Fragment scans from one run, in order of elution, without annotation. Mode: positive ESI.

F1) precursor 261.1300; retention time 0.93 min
mz                 RelativeIntensity
-------------------------------------
188.110            1
155.084            3
154.078            11
153.069            3
147.049            1
137.078            4
136.079            27
120.083            1
119.052            11
113.073            6
110.062            1
108.055            5
107.052            100
103.057            2
98.062             10
96.047             3
92.062             1
91.057             28
79.057             2
78.046             1
77.042             9
70.068             15

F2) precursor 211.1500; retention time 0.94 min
mz                 RelativeIntensity
-------------------------------------
211.148            7
154.073            5
141.107            3
138.131            2
137.074            3
135.094            2
127.090            2
125.074            8
124.080            2
123.096            4
114.095            2
113.109            8
110.088            2
109.080            9
98.100             1
98.082             7
98.063             3
98.051             2
97.079             100
96.084             3
95.065             4
86.099             8
85.042             14
84.083             6
82.066             1
80.050             1
70.067             15
69.074             1

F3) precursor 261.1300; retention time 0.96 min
mz                 RelativeIntensity
-------------------------------------
188.111            2
155.084            3
154.078            12
153.069            4
147.047            2
137.078            3
136.079            27
120.084            1
119.052            11
113.073            7
109.079            1
108.056            5
107.052            100
103.055            1
98.062             11
97.045             1
96.049             4
92.060             2
91.057             29
79.057             1
77.041             8
70.068             13

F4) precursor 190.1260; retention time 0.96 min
mz                 RelativeIntensity
-------------------------------------
157.099            3
156.082            5
155.069            3
148.116            3
135.042            3
134.099            3
131.081            3
130.065            7
129.049            7
128.063            5
120.086            8
119.075            60
118.067            100
117.061            8
116.060            7
116.051            3
115.056            3
106.074            3
105.070            11
104.054            18
103.056            18
93.074             3
92.063             6
91.057             42
80.050             3
79.055             3
77.041             11
70.066             3

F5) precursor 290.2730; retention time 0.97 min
mz                 RelativeIntensity
-------------------------------------
290.269            2
272.260            2
243.255            16
242.252            100
228.237            1
197.075            1
136.067            2
119.094            1
118.089            11

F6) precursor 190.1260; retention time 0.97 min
mz                 RelativeIntensity
-------------------------------------
161.074            2
156.085            6
154.063            3
146.065            2
134.101            10
132.078            3
131.068            3
130.070            9
127.056            2
122.095            2
121.089            5
120.084            22
119.075            39
118.068            100
117.073            2
117.061            8
115.056            4
107.075            2
107.053            4
106.066            3
105.072            4
104.053            7
103.056            15
93.060             5
92.065             5
91.057             39
79.058             4
77.041             8

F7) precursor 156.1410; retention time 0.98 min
mz                 RelativeIntensity
-------------------------------------
144.084            9
130.072            8
130.059            7
129.070            6
119.038            8
112.073            7
108.085            24
100.080            10
99.058             6
98.101             35
97.069             7
96.081             6
94.065             11
91.058             12
87.069             35
86.101             6
86.066             25
85.038             8
83.074             11
82.067             34
81.072             14
81.059             21
80.053             27
80.044             7
77.042             23
72.085             15
72.047             8
70.068             100

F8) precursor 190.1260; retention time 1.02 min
mz                 RelativeIntensity
-------------------------------------
160.073            3
157.091            3
156.084            8
148.115            5
146.102            4
144.084            2
143.068            4
134.099            13
133.033            2
130.065            3
122.098            3
121.087            5
120.082            22
119.075            59
118.067            100
117.062            12
116.060            5
108.083            3
107.076            6
106.068            12
105.072            7
104.053            15
103.056            8
93.076             3
91.057             41
89.041             3
80.050             3
77.041             11

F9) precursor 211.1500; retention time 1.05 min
mz                 RelativeIntensity
-------------------------------------
211.149            7
183.152            4
155.080            4
154.077            49
153.069            19
139.134            3
138.131            44
137.073            10
126.080            4
125.073            5
123.096            4
114.094            9
113.111            3
112.028            7
110.062            4
109.083            6
98.062             41
97.078             57
96.084             3
96.047             5
86.099             33
85.042             7
84.084             5
82.067             3
72.046             4
71.071             3
70.068             100
68.053             4

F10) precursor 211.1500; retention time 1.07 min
mz                 RelativeIntensity
-------------------------------------
211.149            6
183.154            4
154.076            45
153.070            15
139.134            4
138.131            42
137.075            5
125.076            4
123.095            6
122.085            4
114.095            8
112.028            4
110.063            6
109.080            6
99.066             3
98.063             54
97.079             39
96.083             4
96.048             3
94.068             3
86.100             29
85.042             6
84.085             4
82.068             3
72.084             3
72.048             5
71.072             4
70.068             100

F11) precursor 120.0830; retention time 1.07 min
mz                 RelativeIntensity
-------------------------------------
120.082            3
118.068            9
117.060            4
108.078            4
107.074            4
107.061            2
106.070            9
106.032            2
105.059            1
105.045            1
104.059            8
103.058            52
102.049            7
96.066             2
95.058             11
94.070             5
93.060             10
92.058             16
91.058             62
81.034             2
80.053             9
79.059             2
78.044             14
78.032             3
77.041             100
66.037             1
65.045             7
65.037             2

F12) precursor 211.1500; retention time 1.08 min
mz                 RelativeIntensity
-------------------------------------
211.149            9
154.077            42
153.069            15
139.131            3
138.131            49
137.073            8
127.092            4
125.075            6
123.094            9
114.094            15
113.110            5
112.067            4
111.060            3
110.063            5
109.079            7
99.091             5
98.062             69
97.079             66
97.045             4
96.082             6
86.100             29
85.042             8
84.084             7
80.053             4
72.047             6
71.072             4
70.068             100
68.053             4

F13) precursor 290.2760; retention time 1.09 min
mz                 RelativeIntensity
-------------------------------------
251.179            2
243.255            13
242.253            82
175.120            1
158.069            2
157.097            2
147.094            2
146.096            1
144.087            1
136.065            4
133.077            1
132.086            3
132.050            2
130.067            2
122.083            3
121.087            2
119.079            3
118.089            7
118.069            2
117.062            2
115.054            1
105.074            2
91.058             2
89.080             5
88.079             100
85.106             1
81.062             1
74.063             1

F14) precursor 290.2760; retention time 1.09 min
mz                 RelativeIntensity
-------------------------------------
290.279            2
243.257            15
242.254            89
198.099            2
159.099            2
155.083            3
153.074            2
147.093            1
146.093            4
145.077            2
136.068            7
132.085            2
131.067            1
130.069            3
121.091            1
121.069            2
120.083            3
119.076            4
118.088            13
118.068            2
117.049            2
115.055            2
105.072            5
103.058            2
89.085             2
88.078             100
77.041             2
74.063             4

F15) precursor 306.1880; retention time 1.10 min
mz                 RelativeIntensity
-------------------------------------
191.130            12
190.126            100
183.081            10
175.103            16
163.100            10
162.130            28
162.094            88
161.112            9
161.088            65
160.105            21
160.079            19
149.087            11
148.079            10
147.104            17
146.100            19
136.114            15
135.104            9
134.100            31
133.092            37
132.084            35
131.077            10
124.116            26
120.083            11
118.068            17
108.084            14
96.083             19
94.068             11
91.057             13

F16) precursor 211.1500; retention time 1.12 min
mz                 RelativeIntensity
-------------------------------------
211.147            6
183.153            6
155.083            6
154.077            42
153.069            14
138.131            42
137.074            8
126.082            4
125.076            4
123.095            11
122.086            6
114.095            8
113.108            4
112.030            6
110.062            5
109.079            5
99.064             4
98.062             61
97.079             42
96.084             4
96.046             4
94.067             4
86.099             28
85.043             6
84.085             6
72.045             8
71.072             7
70.068             100

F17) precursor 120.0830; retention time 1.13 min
mz                 RelativeIntensity
-------------------------------------
118.132            2
118.065            11
117.063            7
108.084            7
107.111            3
107.065            17
106.070            6
104.057            8
103.056            28
102.050            5
93.062             4
92.056             9
91.058             41
80.055             3
80.049             2
80.044             2
79.048             4
79.038             1
78.878             2
78.044             8
77.041             100
76.037             2
65.043             6
65.006             4

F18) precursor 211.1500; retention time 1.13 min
mz                 RelativeIntensity
-------------------------------------
211.148            7
155.082            4
154.078            31
153.069            12
138.130            42
137.073            7
126.082            3
125.073            7
123.097            8
122.086            4
114.094            14
112.030            4
110.064            4
109.080            5
99.066             5
98.063             59
97.079             35
97.042             4
96.085             3
95.077             5
86.099             37
85.042             8
84.084             10
82.069             4
72.083             6
72.048             4
71.070             5
70.068             100

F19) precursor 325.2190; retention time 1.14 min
mz                 RelativeIntensity
-------------------------------------
325.216            76
279.211            4
237.164            4
227.887            2
223.145            1
212.150            8
211.148            100
209.877            6
166.131            1
165.142            5
154.075            1
123.096            5
121.081            1
110.086            2
109.080            5

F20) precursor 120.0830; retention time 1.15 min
mz                 RelativeIntensity
-------------------------------------
118.079            3
118.069            3
108.069            3
107.062            25
106.064            3
104.057            18
103.054            46
102.054            3
102.024            3
96.075             6
94.066             9
93.048             5
92.061             14
91.059             37
81.063             3
81.046             3
80.051             9
79.045             14
78.043             30
77.041             100
75.025             4
70.070             3
65.044             3
65.035             3

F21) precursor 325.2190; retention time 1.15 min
mz                 RelativeIntensity
-------------------------------------
325.217            70
280.208            2
279.211            4
239.131            1
237.162            4
227.889            2
212.151            9
211.148            100
209.877            5
165.141            7
163.127            1
154.077            2
153.068            1
149.113            1
138.132            1
135.096            1
123.095            7
120.085            2
110.087            5
110.063            2
109.079            14
98.081             3
97.079             81
95.064             2

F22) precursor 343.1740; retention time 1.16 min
mz                 RelativeIntensity
-------------------------------------
343.173            9
268.154            1
245.134            5
237.165            2
212.150            8
211.148            100
197.132            5
165.140            2
154.076            2
153.068            3
151.126            1
135.033            2
134.041            2
133.034            25
131.053            2
125.075            3
123.096            2
110.086            2
109.079            7
107.053            4
105.002            2
103.057            8
98.080             2
97.079             51
95.063             2
87.029             10
85.012             2
79.057             2

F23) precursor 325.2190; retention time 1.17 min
mz                 RelativeIntensity
-------------------------------------
325.217            72
279.210            5
239.130            2
237.163            4
227.889            2
223.144            2
212.151            11
211.148            100
209.878            6
165.142            7
123.094            5
109.078            5

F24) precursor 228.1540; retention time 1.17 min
mz                 RelativeIntensity
-------------------------------------
197.116            22
196.095            12
181.130            14
181.100            35
173.106            10
154.163            15
147.097            13
139.090            35
125.075            91
115.056            13
113.074            22
113.041            14
112.099            15
111.094            97
110.084            14
105.073            30
98.099             16
97.080             100
95.066             12
94.067             10
91.057             20
86.099             80
85.043             34
84.048             15
82.068             13
74.063             18
70.068             30
69.072             11

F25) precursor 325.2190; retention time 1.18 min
mz                 RelativeIntensity
-------------------------------------
325.218            68
279.213            3
254.151            2
239.134            2
237.164            5
227.886            3
223.149            1
212.152            9
211.149            100
209.876            4
178.141            1
165.142            7
154.078            2
153.069            1
137.111            1
124.080            1
123.095            8
121.076            1
110.086            6
109.078            16
98.081             5
97.079             77
95.063             2
70.070             1

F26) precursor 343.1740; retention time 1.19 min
mz                 RelativeIntensity
-------------------------------------
343.173            7
245.134            7
237.164            1
212.151            10
211.148            100
197.132            7
165.140            3
154.077            1
153.068            3
134.035            1
133.035            23
131.050            1
124.078            1
123.095            3
110.086            4
109.078            7
107.052            3
105.040            1
105.003            2
103.056            9
98.082             2
97.079             53
95.063             2
87.029             10
85.032             1
85.015             2
79.055             3
77.041             1

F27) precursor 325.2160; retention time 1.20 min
mz                 RelativeIntensity
-------------------------------------
325.218            72
279.211            6
254.154            2
239.132            4
237.163            4
227.888            2
224.109            2
223.150            1
212.151            11
211.148            100
209.877            6
178.138            3
166.150            1
165.142            9
154.076            1
149.109            2
142.089            2
138.094            1
123.094            9
121.078            1
110.087            7
109.080            15
98.082             4
97.079             84
96.082             2
95.062             3
94.067             2
70.070             1

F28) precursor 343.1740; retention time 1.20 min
mz                 RelativeIntensity
-------------------------------------
343.172            9
268.144            1
246.134            1
245.135            9
212.151            10
211.192            1
211.149            100
197.133            12
181.105            1
165.142            3
153.066            3
136.063            2
133.035            26
131.050            2
125.070            2
123.094            2
110.088            2
109.079            7
107.053            4
105.040            2
105.004            1
103.057            13
97.079             58
95.064             2
87.029             8
85.032             2
79.058             2
77.042             3

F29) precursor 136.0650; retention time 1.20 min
mz                 RelativeIntensity
-------------------------------------
136.065            13
122.083            1
120.049            1
120.038            4
119.038            100
109.054            4
94.043             6
92.055             1
92.028             39
80.053             2
77.014             3
67.032             3
65.015             3

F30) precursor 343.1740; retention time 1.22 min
mz                 RelativeIntensity
-------------------------------------
343.177            5
246.130            3
245.133            12
212.152            11
211.148            100
199.128            2
197.132            15
181.098            2
155.088            1
154.077            1
153.070            5
133.034            21
131.051            3
125.075            1
123.094            3
110.086            3
109.078            9
107.052            5
105.042            3
105.005            2
103.057            17
98.081             2
97.079             62
95.064             3
87.029             9
85.029             2
79.058             2
77.040             1

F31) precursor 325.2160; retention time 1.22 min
mz                 RelativeIntensity
-------------------------------------
325.218            82
279.212            5
254.154            1
239.130            2
238.169            2
237.164            4
227.889            2
223.150            2
213.149            1
212.151            12
211.148            100
209.877            7
178.145            1
168.091            1
165.142            8
154.077            2
153.069            1
149.109            1
124.101            1
123.095            8
111.094            1
110.085            7
109.079            15
98.082             5
97.079             82
95.064             2

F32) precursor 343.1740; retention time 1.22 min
mz                 RelativeIntensity
-------------------------------------
343.173            10
245.133            15
237.160            2
212.150            10
211.148            100
199.126            2
198.136            2
197.133            22
165.144            2
154.077            3
153.070            4
151.126            4
133.035            20
131.052            3
125.074            2
110.086            3
109.078            7
107.053            8
105.074            2
105.041            2
104.062            2
103.057            25
98.079             2
97.079             74
95.064             4
87.029             8
79.059             3
77.041             3

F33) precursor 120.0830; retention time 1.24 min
mz                 RelativeIntensity
-------------------------------------
118.068            8
108.065            4
107.059            24
106.072            9
104.066            3
103.058            20
102.050            4
95.061             3
94.067             5
92.064             11
92.054             13
91.057             7
80.053             4
79.056             5
78.041             7
77.931             5
77.040             100
75.025             3
65.040             4

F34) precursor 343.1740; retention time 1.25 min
mz                 RelativeIntensity
-------------------------------------
343.175            4
245.131            28
212.150            10
211.148            100
198.135            4
197.133            41
181.102            3
165.140            2
153.068            6
135.093            3
133.035            21
131.053            5
123.095            4
110.086            5
109.076            9
108.078            3
107.052            10
104.060            3
103.057            30
98.082             3
97.079             95
95.061             3
91.057             4
87.029             10
85.012             3
79.057             9
77.042             6
70.065             2

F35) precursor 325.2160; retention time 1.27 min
mz                 RelativeIntensity
-------------------------------------
325.217            70
280.215            1
279.212            5
237.165            5
227.891            3
212.150            10
211.148            100
209.878            7
165.142            6
154.079            2
153.069            1
123.094            5
111.093            1
110.089            4
109.079            12
98.083             2
97.079             73
95.065             2

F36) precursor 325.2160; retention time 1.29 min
mz                 RelativeIntensity
-------------------------------------
325.217            73
280.209            1
279.213            5
245.896            1
237.164            4
227.890            4
223.146            3
212.151            10
211.148            100
210.878            1
209.878            11
167.086            2
165.142            8
164.135            1
154.075            1
153.069            1
150.120            1
123.095            7
111.094            2
110.084            6
109.079            14
98.083             3
97.079             69
95.064             1
91.055             1
70.069             2

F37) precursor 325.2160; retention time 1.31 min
mz                 RelativeIntensity
-------------------------------------
325.217            67
280.213            2
279.209            5
268.266            2
245.903            2
237.166            5
227.888            9
212.151            12
211.148            100
210.883            3
209.877            20
167.117            1
165.142            9
155.085            2
154.076            3
153.073            2
137.072            3
124.098            2
123.093            5
111.089            2
110.087            4
109.079            11
103.060            2
98.083             5
97.079             77
95.087             2
95.061             4
70.067             4

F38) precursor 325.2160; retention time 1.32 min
mz                 RelativeIntensity
-------------------------------------
325.217            85
279.211            5
268.274            2
245.899            3
237.166            6
228.888            2
227.889            9
212.151            10
211.148            100
210.875            2
209.876            22
207.886            2
167.087            2
165.141            10
154.075            3
136.067            3
123.094            9
122.091            3
120.084            3
116.073            2
111.091            2
110.088            6
109.078            8
103.057            2
98.081             5
97.079             74
95.056             2
86.098             2

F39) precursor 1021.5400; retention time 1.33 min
mz                 RelativeIntensity
-------------------------------------
1004.508           13
986.497            16
969.469            12
968.479            11
941.513            11
615.217            13
493.312            9
492.324            17
442.314            10
441.315            26
396.287            21
365.147            21
347.141            26
340.265            22
327.271            18
321.129            9
309.255            14
286.107            9
285.259            16
278.117            34
261.090            16
250.123            19
240.235            9
233.096            18
202.087            17
184.209            100
171.083            10
136.078            32

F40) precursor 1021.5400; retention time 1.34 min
mz                 RelativeIntensity
-------------------------------------
1003.552           22
986.493            32
970.463            15
968.458            24
959.503            16
752.400            23
691.382            17
493.310            19
477.178            14
458.180            16
441.316            18
417.143            16
396.293            32
379.267            15
340.264            38
334.147            19
331.130            17
327.266            27
323.237            16
320.132            17
278.114            21
275.111            17
226.219            14
217.084            18
209.195            22
184.209            100
171.081            16
136.078            63

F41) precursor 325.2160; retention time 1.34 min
mz                 RelativeIntensity
-------------------------------------
325.216            69
279.211            7
237.158            3
227.889            10
220.130            3
212.147            8
211.148            100
210.882            3
209.878            27
168.087            4
165.144            10
154.067            7
153.075            3
143.088            4
142.064            3
123.092            8
120.084            3
113.087            3
110.086            10
110.062            4
109.079            27
105.036            3
103.059            3
97.079             74
96.070             4
91.058             4
82.068             4
70.067             5

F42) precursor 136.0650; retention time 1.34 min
mz                 RelativeIntensity
-------------------------------------
136.063            13
133.076            1
123.089            1
122.966            1
122.087            15
121.078            21
121.040            2
120.042            7
119.038            100
109.053            8
95.064             3
94.071             1
94.064             4
94.044             5
93.033             5
92.050             1
92.028             34
91.055             2
82.040             1
81.061             2
80.978             2
67.028             3
65.019             4

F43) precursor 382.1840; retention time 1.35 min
mz                 RelativeIntensity
-------------------------------------
382.182            50
346.162            20
318.164            25
306.164            33
304.134            38
278.139            15
277.138            18
275.119            22
266.144            14
265.138            100
264.133            18
239.122            44
238.111            38
237.107            76
209.110            36
200.088            16
199.091            18
187.089            18
185.075            14
175.091            22
161.075            19
160.067            15
159.097            24
134.064            14
133.079            24
132.068            14
119.063            12
91.056             33

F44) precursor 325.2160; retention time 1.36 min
mz                 RelativeIntensity
-------------------------------------
325.216            94
292.065            4
279.212            11
239.126            3
237.166            4
227.950            3
227.886            27
224.101            3
212.152            11
211.148            100
210.878            4
209.877            70
165.144            5
143.090            4
136.068            5
130.071            3
124.097            5
123.096            12
110.085            4
110.063            4
109.105            6
109.079            12
108.081            4
98.079             4
97.078             81
95.058             3
91.058             6
70.067             6

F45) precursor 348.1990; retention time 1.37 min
mz                 RelativeIntensity
-------------------------------------
348.196            51
312.175            21
301.182            10
285.183            9
284.180            32
272.178            30
259.151            17
255.154            10
243.152            37
232.155            13
231.152            100
219.151            18
217.137            11
206.122            9
205.137            49
204.128            42
203.121            56
201.102            15
192.969            9
188.098            19
187.091            16
176.100            11
162.081            26
161.075            48
159.094            18
148.079            16
133.079            23
132.070            12

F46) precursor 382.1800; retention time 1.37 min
mz                 RelativeIntensity
-------------------------------------
382.183            60
346.162            14
336.173            15
334.158            12
318.167            22
306.170            14
304.135            36
277.141            29
265.137            100
253.143            13
252.129            24
250.114            25
239.121            35
238.115            46
237.108            82
209.110            38
184.090            17
182.053            77
162.057            16
161.073            28
160.068            22
159.095            18
134.045            21
133.079            15
132.073            15
131.065            13
129.073            12
91.056             31

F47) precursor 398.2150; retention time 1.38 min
mz                 RelativeIntensity
-------------------------------------
269.154            4
259.100            3
246.129            2
240.259            2
224.161            1
212.149            8
211.148            100
188.075            8
170.065            4
167.077            2
165.141            3
155.080            4
147.064            2
146.063            34
144.086            11
143.069            4
136.063            2
120.086            2
118.068            19
117.075            4
115.057            2
109.079            3
98.083             1
97.078             27
91.056             3
79.059             1
77.042             2
70.065             1

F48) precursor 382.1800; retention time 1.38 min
mz                 RelativeIntensity
-------------------------------------
382.180            12
318.162            5
306.167            7
304.135            14
290.147            5
277.138            8
266.139            6
265.137            20
250.121            19
239.126            16
238.113            18
237.107            26
224.114            6
209.106            19
194.054            15
192.972            6
184.051            7
183.094            5
182.052            100
165.025            7
162.060            5
161.074            14
160.066            6
136.065            6
134.063            8
134.052            25
115.059            10
91.056             15

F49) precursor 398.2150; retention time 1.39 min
mz                 RelativeIntensity
-------------------------------------
212.150            10
211.149            100
196.100            3
188.077            4
182.095            2
171.883            2
170.068            2
170.060            5
170.050            6
155.084            2
147.065            5
146.063            32
144.084            6
143.070            3
142.116            3
142.066            3
130.071            3
120.082            2
119.071            3
118.068            25
117.076            2
116.056            2
111.096            2
109.082            4
109.073            2
105.068            2
97.079             22
91.059             2

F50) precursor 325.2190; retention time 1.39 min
mz                 RelativeIntensity
-------------------------------------
325.215            68
309.144            6
279.211            5
245.902            7
237.165            4
227.887            35
225.889            4
212.152            5
211.149            57
210.876            15
209.878            100
207.883            8
198.936            5
190.104            4
183.114            5
169.096            4
165.140            9
136.110            7
130.072            5
125.074            4
123.094            9
121.080            4
111.059            5
110.088            7
109.079            11
97.080             57
95.066             3
86.101             4

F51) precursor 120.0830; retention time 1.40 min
mz                 RelativeIntensity
-------------------------------------
118.063            19
115.051            3
108.071            2
107.137            3
107.070            2
107.062            2
107.056            2
104.059            6
103.058            35
102.047            7
94.063             6
93.132             2
93.056             2
92.061             2
91.111             5
91.056             35
90.049             5
81.072             2
80.053             4
79.056             6
78.042             2
77.061             2
77.040             100
75.009             3
68.053             3

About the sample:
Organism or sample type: Bacillus velezensis
Acquired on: Xevo G2 Q-Tof
Study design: Bacillus velezensis was grown alone and in co-culture with the pathogens Burkholderia glumae, Gaeumannomyces graminis and Rhizoctonia solani on LB or PDA. Extracts from monocultures, co-culture zones and interaction zones were compared with medium blanks to study metabolites produced during antagonism.
Preparation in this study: Extracts from agar cultures analysed by LC-MS on a Xevo G2 Q-Tof, centroid data; three injections per sample.
Sample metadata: treatment: monoculture (no co-culture partner); medium: LB
Project: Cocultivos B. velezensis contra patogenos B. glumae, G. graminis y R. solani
